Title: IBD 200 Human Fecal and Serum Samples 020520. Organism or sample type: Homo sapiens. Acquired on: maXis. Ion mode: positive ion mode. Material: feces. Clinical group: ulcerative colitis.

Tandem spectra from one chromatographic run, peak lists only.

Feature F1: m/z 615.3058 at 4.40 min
120.0791 7
129.1026 6
164.0654 6
202.0804 10
313.1488 12
325.1559 20
327.1679 7
365.1440 100
366.1497 21
367.1539 12
374.2134 7
446.2432 8
490.2285 23
491.2347 33
492.2430 23
569.3064 9
613.2979 48
615.3125 66

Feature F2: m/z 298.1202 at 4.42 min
110.0596 24
124.0739 22
125.0800 13
169.0649 10
178.0767 12
181.0628 18
211.1218 35
212.1285 11
226.0435 30
234.1009 12
237.0338 11
239.0488 100
240.0535 20
252.0589 14
267.0818 12
270.1366 13
285.1568 29
286.1634 18

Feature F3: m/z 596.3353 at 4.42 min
343.1634 41
344.1704 100
345.1736 29
346.1774 5
468.2480 20
469.2538 21
470.2614 17
593.3319 28
594.3362 13

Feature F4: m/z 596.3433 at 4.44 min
343.1633 42
344.1704 100
345.1765 53
346.1814 8
468.2483 17
469.2541 18
470.2636 64
471.2664 17
593.3301 28
594.3328 12
596.3513 16

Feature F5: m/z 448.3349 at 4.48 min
100.0741 5
128.0685 31
161.1301 8
255.2093 5
430.3300 100
431.3338 34
432.3372 5

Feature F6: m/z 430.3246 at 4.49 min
100.0730 3
107.0825 4
121.1003 3
128.0685 29
129.0689 3
145.1023 2
147.1154 2
156.1001 3
161.1296 10
177.1605 2
187.1427 2
213.1592 2
255.2073 4
256.2123 3
273.2197 3
274.2253 2
412.3196 2
430.3300 100

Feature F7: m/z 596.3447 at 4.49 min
265.1793 4
343.1624 49
344.1709 100
345.1751 74
346.1776 6
454.9356 4
468.2455 17
469.2516 22
470.2656 83
471.2689 30
472.2672 4
593.3286 20
594.3415 11
596.3525 15

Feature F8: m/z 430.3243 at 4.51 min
100.0738 11
119.0863 4
128.0679 59
129.0705 4
140.1054 13
141.1068 5
147.1165 3
156.0967 9
161.0959 4
161.1294 11
162.1334 4
163.1109 4
273.2196 12
364.1804 4
412.3185 4
430.3292 100

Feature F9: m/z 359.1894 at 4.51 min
95.0829 5
124.0772 8
133.0859 5
146.0939 11
160.1109 7
164.1026 5
172.1077 6
174.0885 46
175.0934 7
188.1057 18
191.0942 5
192.1010 21
206.1146 27
207.1169 8
219.0901 9
234.1093 100
235.1156 16
236.1242 7

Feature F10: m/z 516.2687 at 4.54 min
396.3218 22
397.3319 10
412.3211 5
516.2742 100

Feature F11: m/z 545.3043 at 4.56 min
271.1414 19
297.1566 41
298.1631 25
406.2143 15
420.2267 21
421.2357 100
422.2373 31
423.2409 6
545.3100 11

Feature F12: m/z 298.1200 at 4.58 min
97.0091 40
123.0238 39
124.0321 12
128.0620 23
129.0678 56
153.0681 13
154.0753 14
155.0559 19
155.0835 79
156.0849 12
157.0623 100
165.0695 26
166.0724 12
178.0750 31
183.0780 71
221.0394 32
223.0546 11
239.0500 32

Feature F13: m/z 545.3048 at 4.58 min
271.1442 19
272.1474 6
297.1570 40
298.1656 21
405.2057 6
406.2137 13
420.2269 20
421.2357 100
422.2357 43
423.2388 8
545.3073 16

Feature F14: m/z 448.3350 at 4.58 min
110.0695 7
128.0684 22
131.0846 8
134.0929 6
145.0982 15
147.1146 9
159.1138 7
199.1465 8
227.1735 5
255.2101 11
273.2173 8
365.2835 8
388.2827 8
394.2842 7
428.3116 8
430.3286 100
431.3359 49
432.3326 9

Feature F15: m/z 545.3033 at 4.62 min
180.1007 6
271.1431 30
272.1507 30
273.1558 6
297.1554 71
298.1647 93
299.1663 17
300.1736 7
405.2101 7
406.2095 17
407.2163 12
419.2282 9
420.2292 12
421.2343 100
422.2407 72
423.2501 27
424.2543 6
545.3098 16

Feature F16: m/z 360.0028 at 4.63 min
83.0853 8
126.0897 20
127.0899 6
134.0956 22
145.0974 6
176.1050 43
192.1022 8
194.1143 15
206.1168 15
218.1155 9
230.1239 6
234.1101 54
235.1183 8
236.1258 100
237.1276 18
268.0598 5
323.2422 5

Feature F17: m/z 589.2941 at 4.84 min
299.1387 22
300.1413 6
346.1909 6
348.2062 25
349.2118 8
392.1964 12
405.2056 7
406.2118 25
421.2341 17
447.2170 9
464.2168 100
465.2234 76
466.2314 100
467.2370 17
589.3008 16

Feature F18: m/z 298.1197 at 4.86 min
70.0642 5
71.0730 6
91.0536 13
97.0091 20
115.0517 7
123.0242 29
124.0320 100
125.0350 9
128.0584 5
129.0664 16
155.0596 8
155.0816 22
157.0626 23
165.0676 4
178.0755 7
183.0782 11
221.0385 10
239.0488 8

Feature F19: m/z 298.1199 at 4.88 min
91.0525 11
97.0083 21
112.0328 5
115.0519 5
123.0240 50
124.0321 100
125.0373 5
126.0287 6
129.0673 9
153.0647 4
155.0805 17
157.0628 29
158.9267 4
165.0678 6
183.0778 12
221.0429 6
239.0485 7

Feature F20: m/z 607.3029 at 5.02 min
148.0733 30
150.0878 6
166.0842 100
167.0884 11
168.1010 13
180.0993 14
273.1566 23
274.1594 5
291.1691 36
292.1737 9
293.1840 5
301.1468 4
305.1482 8
357.1393 5
482.2268 7

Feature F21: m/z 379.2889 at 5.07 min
72.0796 36
81.0691 38
129.0683 32
147.0779 92
149.0930 32
151.0728 41
157.0997 55
161.0945 54
163.0734 58
164.0707 27
175.0726 77
175.1094 69
199.1117 26
227.1769 33
245.1849 42
273.1830 28
344.2574 100
361.2819 60

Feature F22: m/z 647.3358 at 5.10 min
234.1080 7
327.1635 5
337.1363 4
338.1595 4
355.1648 5
381.1783 9
385.1763 7
397.1783 27
398.1793 10
399.1898 29
400.1905 10
462.2377 6
510.2615 5
521.1949 4
522.2610 100
523.2628 24
524.2744 41
525.2783 14

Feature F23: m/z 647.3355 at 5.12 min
234.1100 25
236.1233 16
357.1737 11
359.1931 11
361.2146 9
381.1787 24
397.1762 42
398.1839 37
399.1891 44
400.1957 21
464.2549 9
465.2522 8
482.2592 9
507.2756 8
522.2594 100
523.2578 32
524.2742 99
525.2728 23

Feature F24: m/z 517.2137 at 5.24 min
142.9366 100
162.1100 4
164.0690 5
309.1333 4
351.1929 4
392.1486 13
393.1527 17
394.1652 7
395.2580 5
419.2500 5
437.2578 5

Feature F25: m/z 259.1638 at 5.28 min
69.0671 7
84.9578 6
85.0269 100
86.0300 6
86.9866 9
111.0775 7
127.0187 6
131.0000 17
144.0993 20
149.0079 6
158.9233 10
162.1102 39
171.1190 7
230.1374 8
244.1542 6

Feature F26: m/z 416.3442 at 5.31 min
105.0708 18
114.0879 29
123.1155 17
126.1267 29
133.1010 16
161.1268 100
255.2087 78
273.2176 87
334.0474 15
398.3408 52
399.3392 24

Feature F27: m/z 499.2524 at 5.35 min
129.0762 9
142.0733 6
156.0925 6
164.0815 6
187.0956 22
191.0924 6
192.0791 11
233.1029 9
233.1416 13
238.0820 12
249.1305 7
250.1366 6
279.1456 11
425.2188 13
426.2299 6
471.2307 9
472.2303 6
499.2560 100

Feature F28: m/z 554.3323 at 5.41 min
142.9364 7
149.1311 7
175.1435 7
395.2235 61
395.2922 11
396.2235 16
413.2347 85
414.2357 32
431.2467 25
432.2541 10
493.1920 100
494.1930 28
511.2017 66
512.2048 27
516.3217 12
529.2124 41
530.2140 13
534.3246 14

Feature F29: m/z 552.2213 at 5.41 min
395.2278 6
413.2333 13
431.2443 10
493.1927 45
494.1962 20
495.2137 5
511.2041 90
512.2084 22
513.1993 9
516.3105 10
529.2148 100
530.2176 30
531.2156 10
534.3244 6

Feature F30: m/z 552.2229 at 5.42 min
163.1471 11
201.1611 8
395.2241 56
396.2299 17
413.2331 83
414.2350 18
415.2417 7
431.2447 44
432.2487 9
449.2567 10
493.1910 100
494.1936 28
495.1865 7
511.2014 78
512.2034 22
513.2071 10
529.2095 42
530.2135 15

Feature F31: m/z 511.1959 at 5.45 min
107.0824 6
109.1015 6
133.0995 6
147.1155 7
161.1302 5
357.2803 12
395.2250 59
396.2227 10
397.2178 5
413.2350 100
414.2385 23
431.2468 40
432.2452 11
449.2483 11
493.1932 44
494.1939 11
495.1946 6
511.2013 36

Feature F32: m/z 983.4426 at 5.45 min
357.2767 8
397.2686 19
398.2759 14
511.2038 5
517.2165 23
529.2144 9
535.2361 4
867.4757 5
885.4871 100
886.4952 50
887.4880 21
888.4877 7
909.5140 6

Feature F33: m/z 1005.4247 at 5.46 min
262.8845 5
357.2773 12
397.2704 4
531.3041 5
631.1532 100
632.1581 26
633.1544 13
634.1551 5
637.1804 6
1005.4305 9

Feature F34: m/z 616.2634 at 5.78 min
136.9194 33
149.1290 8
154.9306 16
195.9565 12
213.9689 17
395.2250 63
396.2261 12
413.2352 100
414.2390 17
431.2462 33
432.2561 7
493.1919 68
494.1954 25
511.2053 36
512.2047 20
513.2039 8
540.0107 17
558.0121 10

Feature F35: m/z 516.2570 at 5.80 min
97.9898 10
119.0835 6
135.1166 10
162.9278 6
163.1117 6
262.2520 16
326.8936 7
412.0648 7
419.2437 7
427.2161 8
429.2322 28
430.2333 8
447.2399 42
448.2384 12
465.2532 100
466.2549 20
491.2950 9
493.2432 12

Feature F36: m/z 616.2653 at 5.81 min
136.9216 26
154.9263 14
177.9427 20
195.9578 29
213.9660 20
272.9927 13
335.0411 12
395.2225 100
396.2277 16
413.2365 92
414.2313 26
431.2413 30
432.2458 12
493.1935 68
494.2027 19
511.1968 39
512.2092 28
540.0128 13

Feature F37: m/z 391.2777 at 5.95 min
107.0836 25
109.0997 17
119.0841 26
121.0986 17
133.0983 18
145.0988 100
147.1144 30
149.1307 30
159.1139 24
161.1304 20
173.1304 17
199.1472 41
201.1597 28
213.1620 28
215.1762 19
309.2560 84
337.2516 22
355.2615 45

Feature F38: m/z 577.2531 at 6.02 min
107.0817 7
109.1004 7
163.1484 12
273.0020 6
397.2396 39
398.2412 14
415.2506 52
416.2620 21
433.2607 37
434.2672 12
451.2734 9
495.2069 100
496.2085 43
497.2041 8
513.2200 80
514.2209 20
515.2288 13
531.2280 9

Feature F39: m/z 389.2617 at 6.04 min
105.0683 17
119.0830 20
133.0999 21
145.0991 50
147.1146 100
157.0980 20
159.1148 23
161.1298 18
171.1133 15
197.1306 17
199.1460 32
211.1462 14
213.1616 36
307.2412 19
325.2496 63
326.2538 11
335.2322 14
353.2455 18

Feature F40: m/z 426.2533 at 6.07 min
81.0660 37
90.9743 45
93.0680 47
95.0834 40
107.0827 26
119.0819 38
145.0997 34
147.1149 50
149.0104 28
159.1165 32
171.1160 36
188.9169 27
254.2418 27
285.2422 29
325.2455 26
359.0431 27
407.1839 37
409.2052 100

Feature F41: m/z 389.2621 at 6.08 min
105.0684 20
107.0840 14
119.0842 18
133.0999 26
145.0984 60
147.1142 100
148.1194 19
157.1006 22
159.1166 31
161.1302 13
173.1297 14
197.1299 26
199.1465 36
211.1453 21
213.1606 27
307.2403 19
325.2515 76
353.2419 21

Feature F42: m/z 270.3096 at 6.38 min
84.9579 20
102.1263 32
108.0341 11
115.0499 12
117.9472 11
184.2001 36
186.2193 100
187.2247 33

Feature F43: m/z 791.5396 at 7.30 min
415.2513 32
416.2562 9
433.2621 58
434.2630 9
451.2706 100
452.2760 25
453.2814 5
454.2746 5

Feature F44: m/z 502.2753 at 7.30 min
397.2414 24
398.2394 8
415.2507 66
416.2527 17
417.2570 5
433.2609 84
434.2637 23
435.2642 6
451.2691 100
452.2782 28

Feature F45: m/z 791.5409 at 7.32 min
368.0692 6
415.2518 13
416.2597 12
433.2640 43
434.2693 7
451.2727 100
452.2751 18

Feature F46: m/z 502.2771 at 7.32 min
178.1167 4
397.2416 21
398.2405 9
415.2500 68
416.2507 14
433.2601 81
434.2646 27
451.2710 100
452.2775 21
455.2582 4

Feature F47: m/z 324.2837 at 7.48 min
62.0599 34
67.0532 45
69.0691 21
79.0524 25
81.0686 82
91.0531 27
93.0688 32
95.0832 100
96.0895 11
98.0590 16
105.0684 30
107.0843 16
109.1000 29
119.0825 20
121.1000 14
133.0986 10
135.1144 10
306.2769 26

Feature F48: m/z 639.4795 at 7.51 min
321.2084 11
339.2190 71
340.2219 12
357.2297 100
358.2326 17
375.2409 50
376.2451 9
639.4874 25

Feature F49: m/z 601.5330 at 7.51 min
121.0991 12
135.1137 15
139.1098 18
149.1309 15
153.1254 17
163.1455 17
167.1416 18
177.1606 12
181.1572 13
185.1522 11
191.1760 15
195.1730 11
247.2399 79
248.2445 13
265.2504 100
266.2539 19
283.2608 99
284.2653 15

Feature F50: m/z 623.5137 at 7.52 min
323.2534 100
324.2575 22
359.2628 5
393.9694 10
415.9705 6
455.9839 5
475.9924 6
477.9915 16
540.0067 44
541.0118 6
558.0164 12

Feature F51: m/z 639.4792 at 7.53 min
321.2078 12
339.2195 62
340.2230 13
357.2301 100
358.2343 16
375.2413 34
376.2430 9
639.4845 17

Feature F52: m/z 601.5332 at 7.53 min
121.1005 13
125.0934 13
135.1138 19
149.1295 25
153.1253 20
157.1196 14
163.1465 25
167.1397 13
177.1650 14
181.1575 20
185.1517 14
191.1784 15
247.2402 53
248.2419 16
265.2500 100
266.2540 28
283.2613 95
284.2651 24

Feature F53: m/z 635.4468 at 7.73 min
209.0776 6
293.1411 5
321.2416 5
337.2041 58
338.2042 10
339.2064 4
343.2201 16
355.2162 100
356.2161 33
358.2393 4
373.2249 87
374.2261 22
378.2250 7
417.2343 5
485.1744 5

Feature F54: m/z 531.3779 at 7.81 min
273.1046 3
413.2393 6
431.2451 4
531.3844 100

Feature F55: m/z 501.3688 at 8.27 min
501.3741 100

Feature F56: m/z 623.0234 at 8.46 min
289.9465 6
331.9507 8
333.9434 4
351.9649 6
354.9374 4
373.9610 4
393.9714 13
395.9595 4
413.9750 10
415.9706 5
455.9862 13
457.9826 8
475.9977 11
477.9876 33
540.0038 93
541.0070 6
558.0151 15
623.0328 100

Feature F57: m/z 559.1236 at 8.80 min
184.8842 4
225.0605 3
286.9984 2
559.1298 100

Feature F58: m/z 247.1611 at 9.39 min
83.0576 6
107.0566 5
124.0856 100
125.0866 6
148.0835 18
165.1107 15

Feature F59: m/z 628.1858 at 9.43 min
73.0460 34
149.0431 12
184.8834 11
223.0634 45
224.0686 10
225.0378 15
266.9985 18
277.1371 10
281.0523 13
285.0063 24
286.0128 11
299.0601 33
355.0687 100
356.0675 30
357.0637 17
360.0280 10
371.1018 37

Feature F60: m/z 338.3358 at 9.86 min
69.0692 72
81.0684 60
83.0844 100
86.0589 42
91.0521 23
93.0684 62
95.0844 55
97.0637 46
97.0995 62
100.0742 55
107.0837 64
109.0990 31
111.0783 35
114.0892 46
121.0985 44
125.0945 38
135.1148 71
149.1299 32

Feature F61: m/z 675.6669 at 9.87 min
97.1038 4
109.0994 9
121.0952 5
149.1281 8
200.9515 6
205.0441 4
223.2390 5
227.2216 5
268.2614 5
284.8119 5
303.3038 16
304.2998 6
321.3119 26
322.3178 8
338.3393 100
339.3447 29
340.3459 6
363.1589 4

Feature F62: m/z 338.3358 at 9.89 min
69.0692 100
79.0529 37
81.0686 59
83.0840 100
86.0592 23
93.0684 62
95.0840 79
97.0632 56
97.0994 77
100.0740 41
107.0835 46
109.0992 39
111.0786 42
111.1147 28
114.0891 38
121.0992 61
125.0937 23
135.1148 41

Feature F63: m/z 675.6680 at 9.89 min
97.0635 4
97.0993 5
121.0999 6
163.1446 6
170.1502 6
226.2168 4
240.2307 5
303.3035 13
321.3121 28
322.3156 9
338.3391 100
339.3442 17
340.3440 6

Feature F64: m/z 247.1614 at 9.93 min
83.0589 27
107.0581 20
109.9743 5
124.0842 100
125.0901 5
148.0847 24
149.0959 5

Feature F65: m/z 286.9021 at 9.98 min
74.9367 100
76.9319 49
92.9468 15
102.9399 15
115.9619 87
116.9702 34
117.9576 19
118.9661 15
133.9729 14
192.8709 29
194.8680 24
202.8657 27
210.8825 65
220.8721 14
228.8920 45
230.8809 24
233.8977 26
238.8768 17

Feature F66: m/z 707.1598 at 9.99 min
356.0712 100
458.6979 97
705.4443 86

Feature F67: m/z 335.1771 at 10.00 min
69.0690 35
81.0678 41
83.0840 88
95.0847 48
97.0635 42
97.0993 100
100.0734 38
107.0844 33
109.0989 42
111.1144 41
114.0896 34
121.0992 44
135.1142 72
149.1304 52
163.1458 37
177.1623 35
303.3028 50
321.3141 47

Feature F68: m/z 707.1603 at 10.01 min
73.0463 2
216.9206 2
225.0466 1
287.0001 1
299.0689 2
301.0579 2
355.0702 2
356.0682 2
357.0709 3
361.0276 2
372.0980 1
427.1559 1
431.0868 2
495.2601 1
707.1686 100

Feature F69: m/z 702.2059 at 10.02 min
73.0448 10
82.9452 10
190.9006 11
223.0619 30
225.0379 10
281.0483 15
284.8036 11
285.0124 14
297.0742 12
298.0861 10
299.0585 19
355.0667 100
356.0733 19
357.0647 10
359.0236 29
371.0996 32
372.1040 9
429.0875 19

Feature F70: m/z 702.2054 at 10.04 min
223.0632 29
224.0668 12
266.9992 11
281.0512 19
284.8175 14
297.0781 19
299.0629 43
300.0619 16
301.0567 14
342.7671 16
355.0679 100
356.0670 38
359.0216 30
361.0254 11
371.0984 34
372.0974 17
429.0851 19
430.0827 27

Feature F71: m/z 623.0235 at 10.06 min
289.9406 6
292.9214 4
331.9534 5
351.9585 3
393.9715 9
413.9810 8
414.9592 5
415.9697 8
455.9881 13
457.9742 5
475.9931 12
477.9941 18
478.9749 5
495.9940 4
540.0060 71
558.0168 20
623.0320 100

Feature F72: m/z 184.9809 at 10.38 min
57.9342 12
84.9431 5
98.9591 19
114.9540 7
115.9616 5
116.9699 100
117.9768 35
118.9656 22
126.9655 36
127.9715 5
128.9621 12

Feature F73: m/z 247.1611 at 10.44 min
66.0341 7
76.9324 7
83.0580 12
107.0565 12
124.0842 100
125.0883 9
148.0827 21
149.0872 4
165.1138 6
212.8784 5

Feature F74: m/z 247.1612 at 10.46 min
83.0568 6
107.0577 13
124.0853 100
125.0883 6
148.0860 23
165.1122 4
